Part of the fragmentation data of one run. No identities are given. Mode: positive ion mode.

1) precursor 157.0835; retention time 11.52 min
115.9642 = 1000 | 74.9380 = 384 | 133.9749 = 313 | 102.0917 = 264 | 92.9487 = 143 | 157.0846 = 141 | 115.0950 = 102 | 139.1401 = 66 | 129.0887 = 61 | 74.9965 = 60

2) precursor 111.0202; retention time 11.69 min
69.0451 = 1000 | 88.0045 = 189 | 97.0096 = 84

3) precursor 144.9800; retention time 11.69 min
121.9662 = 1000 | 103.9556 = 295 | 62.9295 = 214 | 144.9822 = 37 | 131.9618 = 22

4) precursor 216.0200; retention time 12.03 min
193.0036 = 1000 | 162.9930 = 125 | 148.9774 = 112 | 216.0197 = 82 | 160.9775 = 59 | 80.9482 = 26

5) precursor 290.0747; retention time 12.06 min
267.0586 = 1000 | 265.0433 = 231 | 125.9980 = 151 | 239.9079 = 150 | 163.0182 = 78 | 139.9229 = 77 | 290.0742 = 74 | 222.0008 = 53 | 150.9931 = 49 | 57.0705 = 44

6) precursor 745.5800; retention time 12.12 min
254.9631 = 1000 | 240.9833 = 715 | 254.9998 = 699 | 325.0779 = 471 | 256.9796 = 405 | 268.9796 = 378 | 409.1746 = 250 | 270.9948 = 248 | 274.9906 = 236 | 339.0963 = 204

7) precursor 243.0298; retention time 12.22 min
193.0036 = 1000 | 243.0305 = 860 | 148.9774 = 475 | 219.0197 = 345 | 199.0041 = 145 | 162.9928 = 83 | 107.9669 = 81 | 221.0169 = 74 | 221.0358 = 68 | 174.9935 = 44

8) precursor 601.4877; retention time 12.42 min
229.0015 = 1000 | 214.9862 = 312 | 601.4861 = 232 | 213.0066 = 221 | 247.0124 = 193 | 232.9969 = 135 | 197.0116 = 73 | 230.0014 = 66 | 230.9817 = 65 | 283.0848 = 61

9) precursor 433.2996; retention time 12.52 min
229.0016 = 1000 | 214.9858 = 421 | 433.2986 = 312 | 213.0068 = 251 | 247.0117 = 221 | 89.0596 = 196 | 133.0857 = 169 | 197.0122 = 145 | 267.0890 = 99 | 90.9769 = 79

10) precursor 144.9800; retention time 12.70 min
121.9662 = 1000 | 103.9557 = 312 | 62.9295 = 244 | 144.9822 = 38 | 131.9618 = 27

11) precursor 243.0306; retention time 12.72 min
193.0033 = 1000 | 243.0298 = 701 | 148.9774 = 522 | 107.9670 = 254 | 90.9772 = 110 | 219.0194 = 101 | 199.0034 = 77 | 162.9936 = 67 | 102.9717 = 62 | 100.1348 = 58

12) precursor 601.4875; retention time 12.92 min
229.0018 = 1000 | 214.9863 = 462 | 213.0068 = 263 | 247.0115 = 239 | 601.4863 = 210 | 232.9964 = 146 | 197.0120 = 137 | 230.9810 = 112 | 198.9914 = 98 | 248.9917 = 53

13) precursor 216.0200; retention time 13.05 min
193.0038 = 1000 | 162.9931 = 126 | 148.9774 = 116 | 216.0195 = 92 | 160.9773 = 57 | 80.9482 = 41 | 134.0730 = 39 | 194.0063 = 24 | 174.9931 = 22

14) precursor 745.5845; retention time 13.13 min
254.9630 = 1000 | 254.9995 = 698 | 240.9843 = 518 | 256.9779 = 378 | 325.0781 = 354 | 268.9785 = 330 | 339.0941 = 249 | 270.9940 = 221 | 274.9900 = 215 | 272.9742 = 204

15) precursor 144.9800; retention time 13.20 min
121.9663 = 1000 | 103.9557 = 265 | 62.9295 = 200 | 144.9822 = 34

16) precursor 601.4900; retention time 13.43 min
229.0015 = 1000 | 214.9860 = 566 | 601.4869 = 344 | 247.0117 = 237 | 213.0069 = 225 | 232.9969 = 109 | 197.0108 = 84 | 384.9315 = 64 | 230.0004 = 62 | 518.1541 = 61

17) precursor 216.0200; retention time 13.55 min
193.0035 = 1000 | 162.9928 = 109 | 216.0195 = 106 | 148.9771 = 101 | 160.9770 = 57 | 164.9913 = 27 | 194.0071 = 27 | 134.0731 = 26 | 80.9480 = 24

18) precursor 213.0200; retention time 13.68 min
162.9929 = 1000 | 213.0199 = 567 | 148.9774 = 292 | 191.0239 = 258 | 145.0428 = 83 | 129.0480 = 54 | 195.1309 = 53 | 189.0087 = 48 | 186.0090 = 31

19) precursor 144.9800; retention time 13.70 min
121.9662 = 1000 | 103.9556 = 324 | 62.9295 = 242 | 144.9822 = 36 | 131.9618 = 23

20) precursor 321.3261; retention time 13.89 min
321.3265 = 1000 | 64.9778 = 129 | 90.9767 = 28 | 188.1698 = 25 | 69.0452 = 22 | 184.8884 = 21

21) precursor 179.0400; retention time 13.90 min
138.9928 = 1000 | 155.9748 = 695 | 113.9638 = 235 | 72.9375 = 185 | 102.9483 = 173 | 140.9514 = 145 | 131.9743 = 117 | 96.9378 = 109 | 142.9669 = 101 | 132.9587 = 97

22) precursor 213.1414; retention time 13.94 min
213.1421 = 1000 | 149.9406 = 896 | 162.9929 = 766 | 131.9298 = 476 | 145.0429 = 347 | 148.9774 = 235 | 195.1310 = 179 | 129.0479 = 164 | 197.1103 = 105 | 191.0243 = 102

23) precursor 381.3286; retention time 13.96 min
381.3300 = 1000 | 145.0425 = 222 | 129.0478 = 195 | 363.3208 = 47 | 131.0271 = 47 | 308.2938 = 39 | 64.9779 = 37 | 365.2938 = 37 | 69.0451 = 36 | 90.9765 = 32

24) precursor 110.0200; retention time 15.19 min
87.0042 = 1000 | 77.9990 = 117 | 88.0044 = 114 | 96.0094 = 83 | 97.0096 = 58 | 72.9374 = 53 | 90.9478 = 35 | 86.0065 = 29 | 87.0472 = 23 | 89.0020 = 22

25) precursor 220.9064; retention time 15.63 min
198.0185 = 1000 | 84.9602 = 365 | 220.9078 = 138 | 198.0025 = 128 | 192.9122 = 109 | 57.9356 = 105 | 121.9666 = 98 | 208.0170 = 87 | 128.9563 = 67 | 58.9589 = 59

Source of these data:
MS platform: Q Exactive
Run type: blank
Data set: ONR Primary - Rat - fecal
